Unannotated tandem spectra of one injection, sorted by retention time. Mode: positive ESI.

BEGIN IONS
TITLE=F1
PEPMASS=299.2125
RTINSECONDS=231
155.0441 19
158.1175 19
162.0662 19
182.0947 30
183.1018 36
184.1053 31
185.1178 49
186.1236 20
194.8533 20
196.1111 34
197.1174 22
197.7842 18
198.1281 56
213.1402 19
226.1554 37
241.1805 19
254.1853 58
299.2107 100
END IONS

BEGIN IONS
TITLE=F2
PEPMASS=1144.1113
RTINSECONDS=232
223.0930 100
224.0988 11
289.1344 12
327.1472 12
374.1107 12
499.0105 14
513.0331 10
640.7758 11
741.0763 12
758.4725 27
807.7262 11
830.9993 10
842.6298 15
848.5797 16
887.6043 15
943.9936 53
944.9792 20
1091.6935 11
END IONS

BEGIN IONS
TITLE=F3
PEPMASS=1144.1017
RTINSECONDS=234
84.9804 17
86.0720 16
107.9672 13
183.9603 13
200.7625 20
200.8809 22
219.1318 14
223.0928 100
224.0975 17
281.0256 13
499.0685 15
528.8649 15
568.1218 14
576.5261 15
670.7285 17
769.3210 15
778.6237 14
943.9902 24
END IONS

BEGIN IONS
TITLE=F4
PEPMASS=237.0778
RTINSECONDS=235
116.0489 27
128.0509 60
138.0335 41
143.0576 29
156.0452 22
158.0523 22
164.0409 20
165.0432 100
171.0511 32
172.0585 41
183.0484 21
192.0508 47
193.0501 33
195.0612 20
195.0649 30
197.0570 26
209.0820 38
237.0753 27
END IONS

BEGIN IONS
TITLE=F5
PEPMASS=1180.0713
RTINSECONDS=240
163.0330 21
237.9181 26
259.0540 100
259.1167 26
259.1486 18
260.0607 17
261.1146 19
343.3229 15
463.2862 26
503.7704 27
604.7441 18
901.9470 15
905.9744 18
943.9876 26
943.9977 30
944.5567 22
967.0720 15
1023.7019 17
END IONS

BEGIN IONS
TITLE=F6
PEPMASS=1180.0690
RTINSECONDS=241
203.2205 14
259.0587 100
259.1402 21
260.0696 17
393.0898 16
465.9502 14
522.7760 17
646.9878 15
647.7829 13
701.9603 15
779.3397 14
780.7183 20
805.7078 15
855.3301 15
929.6833 16
943.9733 14
944.9890 30
1077.7371 14
END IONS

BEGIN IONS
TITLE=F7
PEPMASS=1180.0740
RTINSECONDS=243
102.0065 11
111.1168 11
141.9094 10
191.8943 12
204.9579 10
222.8955 10
259.0552 100
259.1050 13
260.0554 24
261.1157 10
283.9391 10
445.8272 12
761.2156 10
768.4485 13
922.1975 10
943.9871 41
944.9838 17
946.0067 10
END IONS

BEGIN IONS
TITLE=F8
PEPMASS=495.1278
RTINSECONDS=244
100.9979 11
120.0774 16
149.1919 14
164.9139 14
194.9948 16
206.9746 16
253.0978 7
254.8773 14
259.0542 100
259.1274 26
260.0562 42
280.9320 14
301.1702 22
341.2202 18
376.9571 23
458.2744 16
458.9778 23
492.0719 13
END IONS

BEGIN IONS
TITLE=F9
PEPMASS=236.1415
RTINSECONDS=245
77.8978 15
96.0044 15
107.0900 18
109.0952 19
120.0469 17
123.1096 16
124.1107 23
125.0951 15
126.8689 13
130.9045 14
135.9532 17
136.0499 28
138.0464 30
139.0127 17
142.1211 100
143.1212 14
157.0730 15
219.8837 15
END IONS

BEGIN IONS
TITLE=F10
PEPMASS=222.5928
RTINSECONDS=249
49.0706 20
78.1106 22
99.0908 21
101.9403 17
109.0974 16
117.0736 14
165.0777 17
178.0760 16
186.0423 14
190.0682 17
195.0201 16
205.0661 20
205.1007 23
208.0317 53
209.0337 14
210.0482 18
211.0407 19
221.0404 100
END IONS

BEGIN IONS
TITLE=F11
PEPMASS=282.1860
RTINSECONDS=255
140.0615 26
141.0550 29
156.0720 30
166.9371 29
168.0893 32
169.0759 33
181.0806 31
184.1113 100
184.9147 30
194.0874 30
198.1233 26
204.9440 34
210.1281 33
221.0692 26
225.0316 27
227.0965 31
231.9937 34
270.0509 27
END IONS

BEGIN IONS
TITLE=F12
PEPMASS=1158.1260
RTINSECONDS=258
152.0132 13
198.8185 12
236.1531 10
237.1093 100
238.1066 34
239.0370 15
239.0893 12
241.0654 13
243.1287 10
417.8153 12
729.7795 11
758.2263 9
785.3083 16
801.2682 13
809.2830 9
875.4371 13
943.9738 9
945.0070 10
END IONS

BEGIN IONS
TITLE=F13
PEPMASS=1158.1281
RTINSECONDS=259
145.1308 13
181.0455 12
237.1102 100
238.1105 14
239.0865 15
239.1545 14
240.0072 16
255.1189 13
256.1277 15
257.1129 18
261.1339 15
438.1756 15
690.6895 13
777.6462 13
936.3592 13
943.9821 28
944.9421 19
964.6904 12
END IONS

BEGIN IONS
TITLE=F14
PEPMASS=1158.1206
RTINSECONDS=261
57.9656 6
167.8381 8
173.9210 5
237.1075 100
237.1727 6
238.1140 22
239.0855 8
772.8804 6
786.7366 9
800.6090 9
816.3817 9
840.9496 6
905.0461 7
931.9976 6
942.6126 8
943.9600 15
945.0585 6
958.4877 6
END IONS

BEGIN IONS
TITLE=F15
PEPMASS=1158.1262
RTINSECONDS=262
62.0376 18
93.0687 13
144.9366 14
237.1078 100
237.1419 11
238.1190 45
238.1545 14
239.0828 13
239.1153 17
255.1166 16
280.1086 14
725.9343 11
729.2253 16
747.3694 11
782.1428 11
872.3299 14
943.9684 31
1117.8712 11
END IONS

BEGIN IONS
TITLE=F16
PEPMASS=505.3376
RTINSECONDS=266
145.0446 8
186.0178 7
193.0792 8
202.1072 9
266.0491 7
274.9100 12
287.1201 7
295.2040 7
347.4179 11
369.9958 10
405.0702 9
422.7323 7
475.7851 10
476.6929 7
476.8667 7
501.8963 7
502.4360 7
505.3330 100
END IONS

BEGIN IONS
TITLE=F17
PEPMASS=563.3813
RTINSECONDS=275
104.0470 9
131.0503 16
149.0145 9
156.8859 11
312.8738 9
318.9266 11
338.1681 10
353.0794 12
374.2338 14
424.0424 9
470.2393 10
503.9445 11
505.3663 15
507.8885 9
548.8978 10
556.2809 10
561.2445 9
563.3769 100
END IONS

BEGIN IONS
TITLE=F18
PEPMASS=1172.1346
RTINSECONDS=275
126.0228 14
251.0784 14
251.1240 100
252.1306 42
253.1136 15
408.1279 15
438.1755 14
649.8159 18
686.0990 13
704.9642 16
748.8828 14
759.7337 14
869.3226 15
922.9835 13
924.2659 14
943.9702 19
945.0030 17
1004.7111 19
END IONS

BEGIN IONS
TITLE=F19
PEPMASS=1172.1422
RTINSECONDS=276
51.9691 12
250.1832 11
251.1221 100
251.1986 8
252.1279 26
267.1118 10
269.1325 11
453.0026 8
666.7452 8
740.8875 9
760.1846 12
810.2973 14
872.2487 9
943.9216 8
943.9877 22
944.6555 11
945.0104 12
967.9830 10
END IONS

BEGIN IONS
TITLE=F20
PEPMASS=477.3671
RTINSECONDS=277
71.9466 12
77.0028 11
150.8107 13
156.9534 11
165.1494 13
183.2053 12
214.9185 12
247.1238 13
249.1335 13
250.1759 100
251.1266 30
253.1235 14
262.2192 13
266.1363 11
324.0660 11
331.7465 12
377.1238 11
475.3207 19
END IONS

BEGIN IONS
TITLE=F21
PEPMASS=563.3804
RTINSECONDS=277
129.1456 3
144.9127 3
158.0900 3
158.9671 3
212.9155 3
251.1228 3
252.1331 2
254.8521 3
268.0852 2
338.8458 2
406.7101 3
447.2910 3
452.8244 3
464.1608 3
508.0280 3
555.4882 3
561.0893 3
563.3735 100
END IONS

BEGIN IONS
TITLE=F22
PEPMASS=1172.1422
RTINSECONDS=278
121.9386 11
156.0122 11
223.7523 9
250.1765 16
251.1257 100
252.1283 17
253.1328 19
269.1291 10
353.1320 10
670.6771 9
743.5821 9
770.3152 10
905.8190 12
921.8960 10
944.0067 26
944.9653 10
945.0208 9
978.7750 11
END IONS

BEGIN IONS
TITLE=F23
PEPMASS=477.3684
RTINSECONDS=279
51.0533 9
107.0363 10
111.1524 11
136.8945 9
203.0644 9
213.1621 11
247.9124 12
249.1455 11
250.1745 100
250.2967 11
251.1192 27
251.1809 20
267.0755 9
274.8797 8
275.8805 10
315.2050 9
381.2740 8
393.3619 9
END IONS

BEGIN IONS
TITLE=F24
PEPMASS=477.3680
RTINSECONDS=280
120.0512 12
129.1342 11
145.0540 14
151.0746 11
153.0209 12
166.1661 13
181.8927 14
197.9941 15
250.1753 100
251.1779 33
267.8667 12
282.8769 11
285.9011 13
287.0465 11
289.1783 11
340.9077 14
415.1909 13
475.3160 12
END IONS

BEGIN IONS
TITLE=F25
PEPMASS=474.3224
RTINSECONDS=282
107.9673 13
131.0092 20
132.8886 16
203.8878 15
223.0975 13
240.2137 14
247.1288 27
248.1324 13
249.2179 13
250.1762 100
250.2486 13
251.1158 16
251.1781 26
265.1599 15
292.8997 15
318.9016 15
354.0262 14
384.4405 15
END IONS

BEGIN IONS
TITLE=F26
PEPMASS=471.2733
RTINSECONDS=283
115.9541 17
125.9602 14
133.8885 21
149.8684 13
176.9340 14
207.0289 14
219.0874 13
239.2060 13
247.1288 100
248.1304 37
248.1570 14
249.0168 23
250.1718 70
251.1445 16
265.1384 33
272.1575 16
324.1013 15
364.9242 15
END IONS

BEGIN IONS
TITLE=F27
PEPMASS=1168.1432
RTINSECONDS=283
195.0170 26
226.1641 35
246.8950 32
247.1320 100
248.1258 44
249.1389 27
251.1122 37
251.1398 35
265.1242 27
284.0597 38
538.8297 25
688.7444 29
716.5475 25
737.1310 33
799.1446 27
820.8341 28
943.9924 56
945.0111 43
END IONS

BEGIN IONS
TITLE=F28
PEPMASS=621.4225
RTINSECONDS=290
207.0231 4
268.9034 5
274.1740 5
279.1531 4
308.9044 6
315.8910 4
320.1895 4
371.2449 4
406.8380 4
420.8553 5
429.8532 4
436.8097 4
449.2350 4
474.8122 4
508.2067 5
553.5423 5
619.7593 4
621.4146 100
END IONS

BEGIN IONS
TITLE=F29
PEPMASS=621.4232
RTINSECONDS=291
139.9411 2
181.0723 2
184.0736 3
195.0782 3
226.9461 3
249.8594 4
270.7934 2
314.1707 2
371.2326 2
427.4099 2
430.5140 3
463.3931 3
512.1227 3
521.4571 3
533.8839 2
545.3638 2
593.4755 2
621.4161 100
END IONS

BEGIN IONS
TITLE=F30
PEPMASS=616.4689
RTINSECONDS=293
50.0289 100
153.8542 88
206.9975 80
212.2160 75
271.2390 75
277.1417 76
297.2281 84
308.8452 86
316.9462 94
384.8542 76
388.2078 80
404.1088 88
409.7983 75
450.3708 75
460.8473 90
487.3282 84
559.5717 78
583.2068 73
END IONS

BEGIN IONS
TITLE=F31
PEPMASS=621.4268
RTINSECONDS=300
155.0712 28
249.1991 32
309.0936 25
315.1177 31
320.8703 25
321.9300 36
340.1254 24
395.4809 34
418.8734 24
443.1558 26
497.1313 31
552.8311 25
559.4399 23
571.4852 28
619.2543 32
619.2889 31
619.4022 78
621.4183 100
END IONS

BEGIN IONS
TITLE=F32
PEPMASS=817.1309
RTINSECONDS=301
178.0876 28
213.7555 26
257.1160 25
261.9312 58
269.2823 24
270.9801 24
301.2195 26
378.0515 25
439.0271 100
441.0270 90
443.0297 33
444.0446 24
465.2072 26
527.7939 29
535.9277 24
559.9908 22
565.6808 32
590.9907 23
END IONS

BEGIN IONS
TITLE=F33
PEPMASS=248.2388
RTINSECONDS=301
96.9938 44
104.9708 58
105.1361 50
106.0662 100
121.0895 46
121.8858 50
134.9478 68
136.0855 56
143.0427 56
161.0113 58
163.1347 43
164.1353 51
185.0958 52
187.1187 44
190.1552 53
200.9514 57
232.1571 50
246.1858 42
END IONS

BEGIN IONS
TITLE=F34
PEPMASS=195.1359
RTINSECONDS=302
60.0819 37
99.9783 50
102.9213 34
103.9557 43
111.0749 43
116.9250 36
120.9361 48
138.9494 100
147.0795 42
147.1230 39
151.0869 38
153.0529 54
156.9608 59
174.9672 36
END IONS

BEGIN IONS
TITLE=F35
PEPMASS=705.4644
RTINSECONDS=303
84.9089 4
120.0819 5
197.8431 4
287.0603 5
288.9654 4
349.8371 4
356.8371 4
361.7000 4
364.2225 100
365.2308 25
366.2346 4
370.7240 4
379.2294 11
381.2319 7
382.2371 8
383.2366 4
532.8469 4
533.8491 4
END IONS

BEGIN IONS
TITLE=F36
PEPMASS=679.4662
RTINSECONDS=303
135.1144 9
145.0997 7
161.1301 15
177.1276 8
181.0939 7
201.0221 8
211.1418 10
215.0059 7
227.1863 8
286.0428 8
309.1254 9
339.1244 7
342.2472 10
351.0481 7
397.3835 7
423.7272 7
444.3135 7
679.4600 100
END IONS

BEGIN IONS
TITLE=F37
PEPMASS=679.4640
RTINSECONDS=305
107.0747 5
110.0577 5
157.1054 4
179.0824 4
185.1349 4
228.1381 4
255.2098 6
295.1148 5
295.1934 5
297.2248 4
324.2274 9
339.3001 4
342.2371 7
493.1720 4
617.7101 4
620.4735 4
637.3141 5
679.4553 100
END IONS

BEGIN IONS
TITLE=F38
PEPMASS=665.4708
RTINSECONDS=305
87.9732 17
93.0649 16
96.0005 20
119.0853 28
149.1305 41
156.9483 19
159.1142 25
160.1184 20
161.1306 84
171.1158 24
196.1500 19
214.1317 20
242.1546 30
255.2112 28
296.1962 25
324.2296 100
325.2300 27
495.2605 17
END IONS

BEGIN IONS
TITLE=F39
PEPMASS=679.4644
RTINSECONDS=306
109.1014 3
204.0301 3
212.9067 3
297.1013 3
314.2238 3
332.1632 3
334.1492 3
336.1545 3
342.2138 3
363.2801 4
408.9528 3
431.8698 3
525.2411 3
525.9667 3
529.0021 2
557.1311 3
636.9827 3
679.4593 100
END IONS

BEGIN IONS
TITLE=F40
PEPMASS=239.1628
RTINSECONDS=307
57.8914 27
81.0526 21
121.1048 30
129.0326 30
131.9657 23
133.0930 25
133.9969 20
135.9463 36
140.9131 24
141.0643 25
156.0823 59
157.0856 21
162.1296 20
170.0631 28
171.0981 100
175.9323 25
195.1173 23
197.1075 27
END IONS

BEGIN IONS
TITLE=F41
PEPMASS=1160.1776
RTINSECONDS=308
120.0972 18
175.9587 12
233.7308 17
237.0961 13
239.1600 100
240.1656 13
241.0693 21
285.1010 12
315.1172 12
388.8595 15
400.8110 13
573.4574 19
707.7156 13
748.5349 14
840.0093 12
914.2913 12
943.9868 37
1102.8499 14
END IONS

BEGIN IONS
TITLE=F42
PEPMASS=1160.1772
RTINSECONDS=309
217.9371 52
237.1052 25
239.0707 26
239.1199 37
239.1605 100
240.1625 40
315.1064 29
445.0561 29
488.9070 30
676.6537 34
713.0358 29
776.9913 30
814.1593 29
887.7466 28
899.6469 33
921.8895 29
939.1079 26
946.0068 29
END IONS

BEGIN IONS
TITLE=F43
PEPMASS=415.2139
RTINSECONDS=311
114.9512 16
119.0830 100
119.9183 23
120.0824 19
129.0574 28
133.0585 24
135.0797 67
146.1060 21
153.0678 23
156.1291 18
178.8908 18
221.0956 17
231.1242 16
234.9282 21
249.8470 25
287.0771 23
313.1981 20
340.8566 17
END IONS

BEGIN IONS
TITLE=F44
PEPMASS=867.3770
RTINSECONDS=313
182.1587 4
266.7409 3
325.1093 6
339.1499 3
355.9840 3
356.8933 4
409.0172 4
437.1941 4
451.1063 4
451.5080 4
453.1638 100
454.0279 4
454.1657 18
455.1675 12
459.9933 4
471.3580 4
626.1485 4
812.7857 3
END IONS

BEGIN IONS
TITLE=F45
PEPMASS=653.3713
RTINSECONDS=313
119.0863 8
192.9021 7
241.1248 14
247.0891 10
308.8488 8
360.3459 9
376.1076 7
437.1913 100
437.2460 8
438.1974 34
439.1979 12
439.3597 11
440.1904 7
455.2162 9
478.2060 7
511.0875 7
514.8788 8
521.7801 7
END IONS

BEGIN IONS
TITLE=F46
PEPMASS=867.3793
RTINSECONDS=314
129.0552 4
135.0774 4
222.1118 4
239.1570 4
266.7247 3
282.3417 3
299.9592 4
437.1884 9
453.1650 100
453.2336 4
453.7609 3
453.8554 4
454.1694 26
454.8257 4
455.1627 11
456.1667 7
472.8718 3
502.8194 3
END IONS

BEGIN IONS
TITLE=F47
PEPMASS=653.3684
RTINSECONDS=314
117.0929 8
128.0759 7
134.9918 6
137.0997 7
210.0759 10
251.9751 6
260.7224 8
353.1170 7
398.7574 8
417.8152 6
437.1902 100
437.7967 7
438.1906 43
439.2025 12
441.8624 7
456.9548 6
460.7024 7
474.1538 7
END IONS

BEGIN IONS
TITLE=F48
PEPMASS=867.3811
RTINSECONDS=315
107.9652 11
136.0856 14
437.1939 20
438.2012 14
453.1674 100
454.1679 15
455.1630 18
456.1812 11
472.1238 10
530.7620 10
538.2950 11
540.0466 11
559.0361 10
672.6997 10
672.9991 11
696.9554 10
813.4393 12
829.9507 12
END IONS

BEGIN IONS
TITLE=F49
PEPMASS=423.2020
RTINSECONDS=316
159.0827 80
188.0021 87
189.1638 47
197.0377 52
202.0649 75
223.1306 72
282.1815 47
303.0110 67
304.1104 55
312.2831 65
314.8914 85
321.7806 53
330.0485 78
364.7729 48
380.2798 48
393.8841 50
402.9979 47
421.2074 100
END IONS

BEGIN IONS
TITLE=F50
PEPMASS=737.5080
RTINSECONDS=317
110.9639 10
145.0471 12
192.9383 11
303.1185 8
315.0083 11
324.2023 9
326.2051 11
328.6903 11
343.2717 10
380.9718 8
399.1792 9
423.2032 9
437.1843 10
446.7715 13
476.7843 8
518.1906 10
697.0237 8
737.4982 100
END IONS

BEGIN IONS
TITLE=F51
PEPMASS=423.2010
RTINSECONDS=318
79.9472 16
119.0871 13
121.1026 12
145.0277 13
148.0733 13
186.2132 12
200.0271 14
202.1014 17
212.1030 18
227.8467 13
245.0784 21
259.1820 14
280.0754 13
295.1992 16
311.1442 15
381.1540 15
400.8826 16
423.1998 100
END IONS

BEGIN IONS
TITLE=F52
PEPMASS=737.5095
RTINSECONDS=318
184.1736 7
203.0618 7
277.1353 8
303.1389 8
321.2699 6
333.1361 7
432.8052 7
437.1999 9
462.0020 6
467.8170 6
505.9439 7
518.6614 7
539.2646 7
542.9825 8
547.7328 7
616.9141 8
672.7455 6
737.5005 100
END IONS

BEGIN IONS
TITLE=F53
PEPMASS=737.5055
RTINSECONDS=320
324.1339 7
333.1435 8
348.9554 7
362.8137 6
366.0091 8
380.0979 7
424.7931 8
433.9240 8
437.1099 8
438.1675 7
439.9108 10
457.1719 6
484.1702 7
523.9285 9
540.8883 6
569.2278 8
627.3944 7
737.4974 100
END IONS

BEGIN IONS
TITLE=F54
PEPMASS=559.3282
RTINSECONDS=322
156.8886 31
165.0266 42
177.0138 35
177.8728 38
191.8781 35
205.1007 33
235.0199 40
270.1817 37
272.1975 34
290.2052 36
291.1539 100
292.1595 44
325.1921 41
411.0611 40
455.2039 33
480.4550 42
498.8600 35
557.3055 50
END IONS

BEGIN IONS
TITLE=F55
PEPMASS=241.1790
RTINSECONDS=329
95.0843 36
105.0668 39
111.1149 42
130.0634 38
158.0950 100
170.0839 30
170.1021 27
173.1241 33
185.1115 46
206.0909 47
END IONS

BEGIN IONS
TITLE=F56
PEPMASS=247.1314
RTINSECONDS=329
73.9132 14
97.0292 27
98.9741 100
106.0647 27
116.0314 25
119.0850 27
127.0036 31
133.0655 82
149.1191 25
187.0209 5
191.0463 27
221.0453 20
232.1057 16
END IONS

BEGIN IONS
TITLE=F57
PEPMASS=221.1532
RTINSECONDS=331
118.8571 31
129.0778 24
129.8773 12
131.0755 37
134.9456 36
135.0728 44
165.0828 100
168.0678 41
171.0431 32
177.0879 37
189.0187 33
205.0294 44
219.1698 37
END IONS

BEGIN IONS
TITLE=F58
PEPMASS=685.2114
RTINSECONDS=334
188.9857 9
201.0898 8
227.9579 8
230.1297 9
265.8672 8
275.3093 8
276.1786 9
298.0373 11
340.0780 8
354.0942 100
355.0963 16
356.0917 33
356.2357 9
357.1023 15
371.1447 8
383.8479 8
395.1093 8
536.7533 8
END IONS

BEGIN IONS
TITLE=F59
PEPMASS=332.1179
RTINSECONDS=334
114.0097 28
123.0432 33
124.0488 18
126.0051 19
128.0870 16
137.0648 21
142.0660 16
154.0133 100
155.0208 18
155.9749 25
160.0984 18
196.0832 16
212.0703 17
213.0757 22
221.0689 16
261.0053 22
276.0514 32
278.0510 18
END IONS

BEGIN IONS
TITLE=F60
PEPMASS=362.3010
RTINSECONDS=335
102.0903 47
123.1139 72
124.1176 27
141.9544 44
146.0965 35
166.0792 44
214.9127 27
246.1392 29
248.1386 33
249.0707 31
269.1750 27
283.2588 100
284.2710 68
293.8855 38
325.1455 28
340.3172 63
341.3072 40
342.3246 28
END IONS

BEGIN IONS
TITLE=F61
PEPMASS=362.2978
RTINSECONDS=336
102.0916 81
108.0811 25
123.1163 100
143.0025 33
156.0945 39
169.0163 28
188.1387 26
192.8886 23
214.0791 28
266.8519 31
280.3424 31
283.2592 57
284.2499 25
303.1914 23
321.1206 32
340.3181 58
341.3196 26
344.1612 28
END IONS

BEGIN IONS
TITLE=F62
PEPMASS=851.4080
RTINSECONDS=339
103.0910 23
117.0693 26
185.0960 23
306.2069 21
309.1815 22
343.0909 24
390.9584 23
409.9480 22
413.4818 28
437.1888 100
438.1881 63
438.3217 21
505.2104 24
512.8444 30
675.9816 22
807.9755 25
808.0012 22
840.7310 23
END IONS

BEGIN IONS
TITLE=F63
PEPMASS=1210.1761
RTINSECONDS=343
139.9295 22
177.0349 25
210.8527 23
233.0862 23
250.1649 22
268.1537 18
287.2222 26
289.1500 100
290.1525 21
469.2950 21
520.6035 21
527.1774 18
567.2684 19
684.7865 24
840.6902 18
865.3316 19
943.9822 20
1121.8619 22
END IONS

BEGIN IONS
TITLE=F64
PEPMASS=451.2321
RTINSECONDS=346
71.0344 14
111.1295 14
193.9153 15
237.1145 12
255.2367 17
260.1635 10
261.1372 13
264.8686 12
267.8604 14
271.0492 13
286.9388 15
309.0659 15
332.1488 13
340.8713 18
351.1189 11
365.8416 14
391.2337 14
451.2258 100
END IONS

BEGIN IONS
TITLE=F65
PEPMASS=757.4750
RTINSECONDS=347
178.0054 23
185.0959 31
189.1335 22
235.1678 28
239.1017 26
243.1177 23
272.9893 23
287.1479 22
333.1071 26
341.9268 26
370.8036 26
387.7691 23
417.7421 22
433.1942 22
493.2607 24
620.7119 22
707.6565 21
757.4672 100
END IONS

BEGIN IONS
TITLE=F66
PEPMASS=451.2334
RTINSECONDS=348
91.0503 7
149.0147 7
160.0783 7
216.0961 8
263.1354 9
277.1422 7
279.1598 8
292.1627 11
294.2986 8
302.1659 8
319.1724 7
320.1795 7
351.2534 7
356.9878 8
357.3828 7
383.1583 7
426.8264 8
451.2271 100
END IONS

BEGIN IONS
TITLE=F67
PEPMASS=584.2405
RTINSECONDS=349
291.1686 3
301.1591 3
303.1369 4
318.1562 3
389.1627 2
416.1887 2
418.1725 4
419.1743 4
433.1966 100
434.2019 35
435.2012 3
451.2101 8
471.1382 3
471.1700 3
507.2338 12
508.2345 9
509.2415 4
543.2122 5
END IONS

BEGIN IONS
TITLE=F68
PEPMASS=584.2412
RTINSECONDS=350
154.8905 6
183.1002 5
219.0553 5
303.1290 6
415.1941 5
418.1728 14
432.8136 5
433.1967 100
434.2027 27
435.2053 9
451.2046 8
469.1744 12
507.2288 18
508.2357 6
543.2075 7
545.2040 5
581.3627 17
582.3589 10
END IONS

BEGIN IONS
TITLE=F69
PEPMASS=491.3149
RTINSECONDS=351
62.9258 13
189.0077 15
216.8251 14
234.0718 14
244.1353 14
256.0833 18
257.1502 100
258.1469 13
259.1623 13
272.1514 41
273.1374 15
275.1630 13
281.1609 18
390.2581 17
420.1499 14
428.1267 16
433.0788 13
489.2773 13
END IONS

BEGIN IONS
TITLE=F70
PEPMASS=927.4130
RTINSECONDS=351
133.0609 19
171.1212 22
258.9547 17
361.7266 20
362.9011 25
365.1340 19
407.1837 100
409.2672 18
413.0042 18
433.1922 17
435.2229 18
471.5269 31
543.2148 21
557.1550 21
872.8659 18
923.0073 37
924.0302 33
924.9770 17
END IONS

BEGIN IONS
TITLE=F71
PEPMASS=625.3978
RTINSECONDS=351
101.0560 26
112.0442 28
123.1173 24
172.9958 31
268.9333 27
287.1336 27
289.0670 30
291.1383 30
407.1800 33
411.4605 29
427.0854 25
434.2227 25
487.1355 25
604.0938 45
622.4224 55
623.2785 39
623.3530 28
625.3956 100
END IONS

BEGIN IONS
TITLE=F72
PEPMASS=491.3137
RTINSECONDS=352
229.1918 81
257.1524 70
275.1477 70
276.1424 78
301.2086 78
313.8679 94
326.3669 69
354.1092 83
360.2368 70
362.9088 74
370.1334 69
380.7310 76
384.1563 83
408.1688 100
422.1270 76
424.8467 85
431.9158 87
433.2654 67
END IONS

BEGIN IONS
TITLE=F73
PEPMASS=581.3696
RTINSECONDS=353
114.0869 86
155.0616 88
250.8613 82
260.1092 74
264.9465 100
265.1572 86
279.1305 86
298.3208 92
299.2050 98
324.2704 78
332.1817 76
335.1339 78
354.0530 86
366.1427 80
409.1908 80
409.2914 92
476.8669 73
508.2393 86
END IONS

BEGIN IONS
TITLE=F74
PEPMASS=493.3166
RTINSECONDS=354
110.0308 12
147.1183 10
155.0641 9
174.0787 10
183.0950 11
184.0955 10
200.1033 9
217.1389 10
235.1664 14
242.0717 10
255.1097 10
261.1761 10
287.1381 10
340.0930 11
405.1345 11
421.2197 11
491.3224 10
493.3106 100
END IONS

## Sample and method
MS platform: maXis
Dose: 10 µM
Run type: standard
Extract: methanol
Title: NIH Pharmacologically Active Library
